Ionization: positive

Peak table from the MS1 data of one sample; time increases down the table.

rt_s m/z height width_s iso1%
958 558.502 2.2e1 6 -
958 726.681 1.7e1 5 -
958 471.339 1.7e1 6 -
959 596.593 5.6e1 5 -
959 652.663 5.2e1 20 -
959 591.556 5.0e1 12 -
959 676.665 4.5e1 3 -
959 146.979 3.9e1 14 -
959 633.608 3.6e1 3 -
959 383.267 3.4e1 7 -
959 587.525 2.9e1 8 -
959 482.464 1.9e1 5 -
959 564.542 7.8e1 7 -
959 624.629 5.4e1 7 -
959 526.531 4.6e1 19 -
959 690.687 3.4e1 6 -
959 692.699 3.3e1 4 -
959 694.684 2.9e1 4 -
959 619.445 2.4e1 3 -
959 703.679 2.2e1 6 -
959 484.483 2.2e1 7 -
959 435.284 2.0e1 5 -
959 696.640 1.8e1 7 -
959 513.515 1.7e1 3 -
959 544.480 1.7e1 4 -
960 568.572 7.7e1 30 42
960 665.380 6.8e1 3 -
960 633.400 3.7e1 4 -
960 470.466 1.9e1 10 -
960 704.700 3.5e1 8 -
960 570.578 3.3e1 8 -
960 656.611 3.2e1 11 -
960 584.598 2.9e1 5 -
960 527.526 2.0e1 4 -
960 301.145 1.6e1 7 -
961 389.262 7.3e1 3 33
961 662.646 5.1e1 7 -
961 614.561 4.2e1 13 -
961 551.535 3.6e1 6 -
961 589.542 3.6e1 37 -
961 673.633 2.3e1 6 -
961 383.257 2.1e1 4 -
961 728.687 2.1e1 4 -
961 333.293 1.7e1 3 -
962 617.576 3.5e1 8 -
962 583.583 2.9e1 4 -
962 129.988 2.0e1 11 -
962 720.719 2.0e1 7 -
962 621.427 1.9e1 4 -
962 397.288 6.3e1 11 -
962 610.613 5.1e1 7 -
962 540.538 5.1e1 11 -
962 141.983 3.0e1 8 -
962 511.496 1.9e1 5 -
963 222.145 7.9e1 4 -
963 577.546 4.4e1 23 -
963 631.585 3.6e1 5 -
963 603.559 3.4e1 15 -
963 200.163 2.7e1 3 -
963 615.556 2.1e1 4 -
963 524.514 5.4e1 13 -
963 588.541 5.2e1 12 -
963 548.511 5.0e1 21 -
963 441.307 5.0e1 5 -
963 674.654 4.2e1 5 -
963 663.650 4.0e1 29 -
963 656.598 3.6e1 10 -
963 560.516 3.5e1 6 -
963 546.501 3.2e1 5 -
963 549.513 3.1e1 9 -
963 532.477 2.9e1 8 -
963 712.665 1.8e1 5 -
964 568.578 6.7e1 3 -
964 562.525 6.6e1 29 48
964 636.639 6.3e1 5 -
964 498.497 3.8e1 22 -
964 496.482 3.4e1 15 -
964 546.489 2.8e1 7 -
964 670.616 2.6e1 5 -
964 657.591 2.1e1 7 -
964 703.684 2.0e1 10 -
964 608.606 7.5e1 23 -
964 554.558 7.1e1 68 -
964 706.704 3.9e1 3 -
964 575.523 2.9e1 8 -
964 597.598 2.8e1 6 -
964 601.540 2.2e1 9 -
964 528.536 2.2e1 5 -
965 646.611 5.6e1 5 65
965 579.566 4.9e1 12 -
965 591.546 4.5e1 4 -
965 645.602 2.9e1 6 -
965 583.596 2.9e1 5 -
965 716.698 2.6e1 7 -
965 507.260 2.6e1 5 -
965 496.475 2.2e1 5 -
965 182.195 2.1e1 6 -
965 596.603 6.7e1 10 -
965 630.593 5.5e1 16 -
965 560.509 4.1e1 6 -
965 811.489 3.7e1 3 -
965 520.478 3.1e1 6 -
965 243.888 3.0e1 3 -
965 186.975 2.0e1 5 -
966 652.674 4.6e1 6 -
966 603.551 4.3e1 4 -
966 702.667 3.3e1 6 -
966 457.299 1.7e1 4 -
966 578.553 8.0e1 4 55
966 622.621 8.0e1 31 -
966 582.590 6.8e1 24 -
966 638.644 6.2e1 16 52
966 804.542 4.7e1 8 -
966 588.534 4.4e1 4 -
966 704.694 4.1e1 10 -
966 658.605 3.8e1 4 -
967 550.527 6.9e1 8 -
967 616.580 5.9e1 10 -
967 553.544 4.3e1 7 -
967 243.884 3.0e1 6 -
967 482.466 2.1e1 5 -
967 687.664 1.9e1 4 -
967 604.572 7.4e1 14 -
967 556.577 2.7e1 4 -
967 547.486 2.5e1 8 -
967 659.617 2.5e1 12 -
968 634.619 6.4e1 23 -
968 623.625 4.4e1 11 -
968 599.408 4.2e1 6 -
968 586.522 4.1e1 11 -
968 647.625 3.6e1 5 -
968 642.586 3.4e1 9 -
968 215.121 2.4e1 9 -
968 527.523 2.4e1 4 -
968 186.980 2.3e1 10 -
968 186.148 1.9e1 7 -
968 441.300 4.2e1 9 -
968 672.622 3.6e1 5 -
969 536.514 5.7e1 12 -
969 619.593 4.8e1 12 -
969 581.572 4.8e1 16 -
969 617.571 3.8e1 12 -
969 625.649 3.0e1 5 -
969 617.407 2.9e1 5 -
969 598.531 2.4e1 3 -
969 397.295 2.3e1 3 -
969 541.543 2.1e1 7 -
969 564.544 7.8e1 14 -
969 607.590 4.8e1 18 -
969 591.561 4.1e1 2 -
969 512.504 3.5e1 6 -
969 686.649 3.0e1 9 -
969 639.664 2.5e1 3 -
969 558.493 2.4e1 6 -
969 525.519 2.1e1 8 -
970 522.495 4.8e1 40 -
970 623.615 4.1e1 9 -
970 413.267 3.9e1 10 -
970 158.964 2.7e1 13 -
970 709.457 2.4e1 5 -
970 507.266 2.2e1 3 -
970 578.556 8.0e1 38 -
970 609.603 4.9e1 9 -
970 635.618 4.0e1 16 -
970 628.577 3.6e1 5 -
970 702.667 3.5e1 4 -
970 508.486 3.1e1 8 -
970 670.626 2.8e1 4 -
970 140.995 2.8e1 5 -
970 182.962 2.3e1 6 -
970 511.489 2.0e1 3 -
970 507.460 1.8e1 8 -
971 338.334 6.6e1 4 -
971 250.175 6.0e1 3 -
971 667.688 2.3e1 5 -
971 655.586 2.1e1 12 -
971 633.419 1.8e1 5 -
971 581.567 4.8e1 5 -
971 583.584 4.1e1 3 -
971 584.607 3.5e1 6 -
971 714.681 2.8e1 12 48
971 653.677 2.1e1 4 -
971 615.412 1.9e1 5 -
972 568.571 7.4e1 14 -
972 510.491 4.3e1 6 -
972 539.528 3.8e1 16 -
972 651.650 3.8e1 8 -
972 537.510 2.9e1 13 -
972 679.667 2.7e1 5 -
972 471.326 2.4e1 5 -
972 591.550 4.1e1 5 -
972 700.660 2.9e1 11 -
972 229.142 2.9e1 5 -
972 601.419 2.8e1 2 -
972 657.600 2.4e1 5 -
973 646.618 6.3e1 23 -
973 536.516 6.2e1 3 -
973 688.667 4.2e1 11 -
973 649.642 3.4e1 5 -
973 229.140 2.9e1 8 -
973 937.594 2.8e1 6 -
973 523.501 2.8e1 9 -
973 665.667 2.7e1 8 -
973 650.647 6.0e1 7 -
973 624.640 6.0e1 4 -
973 693.674 3.7e1 3 -
973 661.640 3.0e1 13 -
973 111.520 2.2e1 7 -
973 756.544 1.8e1 4 -
973 740.692 1.7e1 6 -
974 144.981 6.8e1 28 -
974 616.570 6.0e1 17 -
974 676.665 5.1e1 18 64
974 624.631 5.0e1 9 -
974 658.623 4.8e1 9 -
974 534.498 4.6e1 9 -
974 706.701 4.2e1 4 -
974 603.561 4.2e1 6 -
974 569.573 4.1e1 14 -
974 563.527 3.5e1 6 -
974 514.521 2.7e1 3 -
974 482.460 2.2e1 3 -
974 615.546 4.1e1 4 -
974 226.950 4.1e1 20 -
974 690.680 4.0e1 9 -
974 603.555 3.4e1 11 -
974 597.600 3.1e1 10 -
975 582.579 6.8e1 3 -
975 610.621 6.1e1 7 -
975 524.514 5.1e1 5 -
975 692.687 4.2e1 7 -
975 619.582 4.2e1 6 -
975 645.597 3.1e1 3 -
975 641.567 2.8e1 5 -
975 541.541 2.6e1 5 -
975 549.513 2.6e1 9 -
975 633.139 7.9e1 3 -
975 602.557 5.4e1 10 -
975 579.554 4.3e1 4 -
975 642.599 4.2e1 4 -
975 675.656 2.9e1 12 -
975 708.720 2.7e1 4 -
975 641.551 2.6e1 6 -
975 542.550 2.5e1 6 -
975 587.525 2.4e1 6 -
975 726.663 1.9e1 4 -
976 575.523 3.6e1 14 -
976 937.573 3.3e1 13 -
976 570.596 2.4e1 4 -
976 667.698 1.9e1 4 -
976 591.560 4.1e1 8 -
976 647.610 3.8e1 6 -
976 546.497 3.2e1 11 -
976 535.495 2.3e1 3 -
976 457.314 2.3e1 6 -
976 669.620 2.1e1 5 -
976 695.704 1.7e1 6 -
977 636.637 8.0e1 13 -
977 644.605 5.6e1 37 -
977 520.477 3.2e1 15 -
977 215.123 2.9e1 18 -
977 714.672 2.7e1 4 -
977 496.482 2.7e1 8 -
977 703.684 1.8e1 4 -
977 648.634 6.5e1 31 -
977 624.639 5.8e1 4 -
977 562.532 5.0e1 4 -
977 680.689 3.7e1 8 -
977 672.619 3.3e1 5 -
977 720.727 2.6e1 6 -
977 684.631 2.5e1 4 -
978 581.574 4.7e1 9 -
978 526.523 3.8e1 5 -
978 600.549 3.3e1 7 -
978 609.608 5.8e1 13 -
978 605.565 5.0e1 6 -
978 639.264 3.4e1 3 -
978 273.164 3.3e1 5 -
978 657.609 3.1e1 4 -
978 586.536 2.9e1 4 -
978 653.659 2.1e1 5 -
978 140.995 2.0e1 15 -
979 630.583 4.7e1 9 -
979 635.617 3.7e1 2 -
979 628.575 3.7e1 14 -
979 569.582 3.6e1 7 -
979 645.245 2.9e1 4 -
979 598.608 2.6e1 4 -
979 613.532 2.3e1 6 -
979 482.462 2.1e1 3 -
979 927.232 1.8e1 7 -
979 538.523 5.6e1 3 -
979 536.509 5.1e1 35 -
979 553.544 4.1e1 28 -
979 551.534 3.4e1 7 -
979 265.961 3.2e1 11 -
979 555.567 2.6e1 4 -
979 655.270 2.5e1 3 -
979 533.471 2.3e1 7 -
979 744.730 2.0e1 4 -
980 579.565 4.7e1 6 -
980 536.514 4.1e1 5 -
980 551.525 3.5e1 18 -
980 558.481 2.0e1 4 -
980 519.456 1.7e1 6 -
980 581.567 5.5e1 6 -
980 692.682 4.6e1 9 -
980 226.947 3.7e1 5 -
980 508.476 3.3e1 12 -
980 512.513 3.1e1 8 -
980 780.537 2.2e1 8 -
980 541.549 2.1e1 5 -
980 728.699 2.0e1 10 -
981 576.540 6.6e1 39 -
981 579.556 5.0e1 4 -
981 510.498 4.5e1 25 33
981 548.505 4.2e1 5 -
981 706.696 4.1e1 5 -
981 535.485 3.2e1 4 -
981 525.505 2.8e1 11 -
981 716.693 2.7e1 5 -
981 542.558 2.6e1 7 -
981 598.625 2.5e1 4 -
981 518.464 2.0e1 3 -
981 140.999 1.8e1 5 -
981 217.098 1.8e1 4 -
981 654.691 1.8e1 7 -
981 568.573 6.7e1 30 -
981 632.610 5.4e1 4 -
981 609.594 4.8e1 6 -
981 441.307 4.5e1 8 -
981 146.982 4.1e1 16 -
981 589.544 3.2e1 12 -
981 686.658 2.9e1 4 -
981 182.188 2.5e1 16 -
981 485.348 2.2e1 5 -
982 582.587 6.9e1 16 47
982 634.616 6.9e1 22 -
982 546.490 3.9e1 6 -
982 672.638 3.8e1 6 -
982 684.639 3.5e1 3 -
982 689.666 3.1e1 6 -
982 626.566 3.0e1 2 -
982 649.634 2.6e1 5 -
982 535.500 2.4e1 5 -
982 514.532 2.2e1 5 -
982 607.589 5.4e1 13 -
982 674.649 4.7e1 13 -
982 645.609 3.4e1 10 -
982 718.699 3.1e1 4 -
982 881.614 2.6e1 5 -
982 714.685 2.6e1 14 -
982 584.607 2.3e1 3 -
982 710.645 1.9e1 4 -
982 693.716 1.9e1 6 -
983 652.659 5.4e1 12 48
983 612.176 4.7e1 10 -
983 565.540 3.6e1 4 -
983 698.640 2.9e1 4 -
983 700.665 2.8e1 6 -
983 587.525 2.7e1 4 -
983 610.618 6.1e1 13 -
983 595.591 5.7e1 18 -
983 441.299 4.7e1 8 -
983 522.500 4.5e1 3 -
983 663.654 3.3e1 4 -
983 643.575 3.3e1 4 -
983 139.990 3.1e1 6 -
983 712.654 2.4e1 9 -
983 532.475 2.3e1 10 -
983 639.668 2.2e1 6 -
984 630.590 5.3e1 10 -
984 565.547 4.1e1 25 -
984 600.536 3.7e1 5 -
984 649.644 3.3e1 7 -
984 665.670 2.7e1 9 -
984 621.434 2.5e1 2 -
984 615.540 2.5e1 7 -
984 639.216 2.1e1 8 90
984 492.444 1.8e1 5 -
984 144.983 7.4e1 26 -
984 611.181 6.9e1 10 -
984 650.645 6.2e1 19 -
984 670.618 4.1e1 8 -
984 721.378 3.0e1 3 -
985 594.586 8.0e1 28 -
985 588.537 4.8e1 7 -
985 614.552 4.2e1 11 -
985 629.567 3.5e1 9 -
985 679.676 3.2e1 3 -
985 537.519 2.6e1 10 -
985 129.986 2.6e1 22 -
985 722.384 2.5e1 2 -
985 662.647 6.7e1 20 -
985 664.666 5.9e1 31 -
985 617.572 4.5e1 3 -
985 569.576 2.6e1 4 -
985 640.213 1.9e1 8 -
985 217.100 1.8e1 6 -
986 538.529 5.6e1 8 -
